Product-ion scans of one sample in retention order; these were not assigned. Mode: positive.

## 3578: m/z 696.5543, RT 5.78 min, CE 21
121.0845	17.6%;
158.9638	44.7%;
184.0737	24.0%;
212.8856	17.7%;
329.9208	17.3%;
359.6700	18.3%;
383.9830	19.7%;
413.2668	100.0%;
557.2227	19.1%

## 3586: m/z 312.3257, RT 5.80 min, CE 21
52.9694	1.0%;
56.0219	1.0%;
59.9360	1.3%;
62.8994	1.0%;
66.0162	0.9%;
71.9940	0.9%;
79.9675	1.0%;
99.9718	1.0%;
107.9670	1.0%;
203.8647	0.9%;
228.8524	1.0%;
312.3259	100.0%

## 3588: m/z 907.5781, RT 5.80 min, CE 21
149.0452	5.2%;
159.9852	5.0%;
219.1747	9.1%;
355.0695	7.1%;
356.0732	6.0%;
430.0906	4.5%;
443.1701	39.0%;
444.1727	30.9%;
499.2279	4.5%;
500.2363	6.6%;
555.2969	8.5%;
556.2979	12.2%;
564.2322	5.6%;
591.2282	4.7%;
592.2258	7.9%;
609.2314	9.0%;
610.2352	21.4%;
636.9412	4.7%;
691.7462	4.7%;
773.2473	4.8%;
823.3223	4.6%;
907.5743	100.0%

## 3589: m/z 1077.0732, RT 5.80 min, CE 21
128.8604	100.0%;
178.8470	88.8%;
424.8126	87.0%;
562.3345	95.5%;
610.3127	93.2%

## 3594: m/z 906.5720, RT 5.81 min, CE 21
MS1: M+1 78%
157.9411	2.7%;
168.8725	2.3%;
205.1226	4.5%;
211.9161	2.4%;
219.1747	6.8%;
221.0836	2.4%;
239.0951	3.0%;
355.0704	6.0%;
356.0699	2.3%;
413.2640	4.1%;
429.0882	5.2%;
443.1696	55.8%;
499.2338	11.3%;
555.2938	14.7%;
563.2260	10.0%;
591.2228	16.9%;
609.2324	30.2%;
611.3563	3.4%;
647.2855	4.4%;
703.3456	3.7%;
741.3167	2.3%;
906.5727	100.0%

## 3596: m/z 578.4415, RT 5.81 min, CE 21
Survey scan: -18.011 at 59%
157.8845	100.0%;
184.0732	92.5%;
198.2092	84.7%;
242.8787	74.1%;
401.8987	96.1%

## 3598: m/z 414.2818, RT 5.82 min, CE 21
171.0053	13.4%;
189.0157	15.4%;
190.0192	10.5%;
301.1405	48.9%;
302.1442	100.0%

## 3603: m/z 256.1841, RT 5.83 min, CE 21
88.0756	1.5%;
194.0092	7.2%;
256.1841	100.0%

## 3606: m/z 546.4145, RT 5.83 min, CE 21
65.9997	19.3%;
106.1465	24.3%;
156.1382	100.0%;
174.1263	23.3%;
257.0896	22.5%;
392.8152	20.5%;
461.6628	19.4%;
524.3522	19.5%

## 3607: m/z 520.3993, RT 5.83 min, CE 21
68.0050	81.9%;
133.0860	100.0%;
165.9341	97.3%;
168.8262	83.9%;
182.8724	81.0%;
253.1684	88.5%;
426.0887	95.3%

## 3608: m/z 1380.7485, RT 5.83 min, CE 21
163.1198	83.2%;
205.1620	81.9%;
260.0978	79.5%;
328.8409	82.3%;
387.9768	76.9%;
484.2496	82.8%;
606.4480	100.0%;
665.1124	87.8%;
805.9730	81.3%;
856.5596	80.1%;
1079.0833	90.0%;
1376.0070	86.7%

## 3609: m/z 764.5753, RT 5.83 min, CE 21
84.9480	5.4%;
94.9795	5.4%;
102.1277	100.0%;
184.0736	21.7%;
203.0852	37.3%;
332.6909	5.3%;
357.0249	5.0%;
361.1678	6.0%;
413.2659	6.3%;
535.7423	4.9%;
545.3792	5.5%;
625.4056	5.0%;
662.4402	5.3%;
764.5830	30.3%

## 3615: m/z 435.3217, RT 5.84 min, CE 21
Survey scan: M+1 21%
53.9103	32.6%;
81.8672	30.3%;
135.8750	28.6%;
189.1315	31.1%;
237.8780	27.1%;
244.2089	27.7%;
435.3253	100.0%

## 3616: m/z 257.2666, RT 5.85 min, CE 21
195.0129	0.8%;
196.0054	0.7%;
239.8043	0.5%;
257.2668	100.0%

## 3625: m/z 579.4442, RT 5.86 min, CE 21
98.1206	75.0%;
150.8131	87.5%;
158.9645	94.5%;
302.1125	89.9%;
347.8651	100.0%;
426.2209	86.6%;
528.5012	84.2%

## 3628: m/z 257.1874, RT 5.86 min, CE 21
175.9379	1.9%;
185.8071	2.0%;
191.1803	1.9%;
194.0090	2.4%;
195.0132	2.8%;
257.1877	100.0%

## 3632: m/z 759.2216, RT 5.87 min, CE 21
149.0451	7.8%;
184.0733	58.1%;
185.0777	3.7%;
221.0847	4.5%;
225.0437	4.9%;
281.0512	8.3%;
282.0519	6.2%;
299.0620	23.0%;
300.0634	9.2%;
341.0189	8.1%;
355.0710	7.1%;
356.0703	6.8%;
359.0285	9.2%;
360.0279	8.9%;
415.0378	6.4%;
416.0378	8.5%;
429.0881	5.2%;
430.0894	5.9%;
503.1065	3.6%;
504.1078	5.2%;
524.8780	3.6%;
759.2225	100.0%

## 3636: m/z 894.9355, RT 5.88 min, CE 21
143.8408	49.2%;
190.2155	48.1%;
262.9620	53.3%;
310.8713	49.9%;
355.1491	57.9%;
448.9070	53.2%;
658.2871	55.5%;
692.8037	57.6%;
851.2387	100.0%;
894.9376	99.9%

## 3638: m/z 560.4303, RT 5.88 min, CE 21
129.0606	36.8%;
158.9639	88.8%;
170.1537	100.0%;
413.2636	51.8%

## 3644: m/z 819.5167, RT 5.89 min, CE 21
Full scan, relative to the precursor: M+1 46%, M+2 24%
129.9845	13.3%;
134.8602	12.5%;
184.0736	27.5%;
380.7260	12.3%;
406.0539	13.0%;
429.2384	100.0%;
462.0573	12.0%;
519.0801	12.1%;
604.1139	13.0%;
778.5592	15.0%

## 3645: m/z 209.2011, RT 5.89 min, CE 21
149.0233	26.2%;
150.0268	0.8%;
167.0339	4.7%;
191.0703	0.6%;
209.2011	100.0%

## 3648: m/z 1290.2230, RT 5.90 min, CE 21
219.1790	86.9%;
220.9410	83.4%;
622.8886	94.5%;
714.5046	100.0%;
1031.2913	82.4%;
1259.9471	95.1%

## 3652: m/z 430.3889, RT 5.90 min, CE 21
60.0808	100.0%;
64.9774	12.8%;
98.9842	7.8%;
109.8482	5.3%;
143.1092	4.8%;
158.9640	56.7%;
311.2938	5.9%;
430.3891	26.2%

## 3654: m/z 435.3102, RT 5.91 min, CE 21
81.9984	74.9%;
97.9519	75.0%;
98.9840	100.0%;
220.1059	59.5%;
225.8472	70.6%;
393.8994	66.4%;
408.4393	71.9%

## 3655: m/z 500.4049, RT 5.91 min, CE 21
69.9659	81.2%;
124.9117	69.3%;
156.8957	77.1%;
187.1235	81.0%;
222.2092	88.0%;
243.8479	65.1%;
292.7131	69.1%;
476.4009	100.0%

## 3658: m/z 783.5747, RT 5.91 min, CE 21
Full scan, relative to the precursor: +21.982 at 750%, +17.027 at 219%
102.1282	12.3%;
157.1895	9.9%;
184.0732	88.4%;
207.9982	11.5%;
249.9987	9.7%;
363.4388	11.0%;
393.2979	84.1%;
394.3018	100.0%;
397.8688	11.1%;
413.2659	48.3%;
414.2708	53.7%;
427.3593	10.8%;
510.4895	10.1%;
601.4819	11.9%;
743.0519	12.1%

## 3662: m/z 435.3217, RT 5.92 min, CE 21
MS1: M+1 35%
127.0543	44.9%;
177.7886	55.4%;
339.1843	51.7%;
392.2872	100.0%

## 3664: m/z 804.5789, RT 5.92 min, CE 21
301.1412	5.4%;
413.2661	97.5%;
414.2696	100.0%;
415.2720	2.4%

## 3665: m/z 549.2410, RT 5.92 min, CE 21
186.1770	14.1%;
237.1073	13.2%;
413.2662	100.0%;
431.0378	16.6%;
549.2431	30.9%

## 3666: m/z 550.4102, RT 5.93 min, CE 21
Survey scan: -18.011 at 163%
80.9477	100.0%;
97.0333	67.6%

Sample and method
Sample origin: Homo sapiens; human cytomegalovirus
Instrument: Thermo Orbitrap Exploris 240
Strain: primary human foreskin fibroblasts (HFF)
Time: 72 hours post infection
Method: positive mode, reversed phase C18
Treatment: HCMV infection with vehicle (water)
Material: cultured primary fibroblast cells
This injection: dna synthesis inhibtor: H20 Time
Project: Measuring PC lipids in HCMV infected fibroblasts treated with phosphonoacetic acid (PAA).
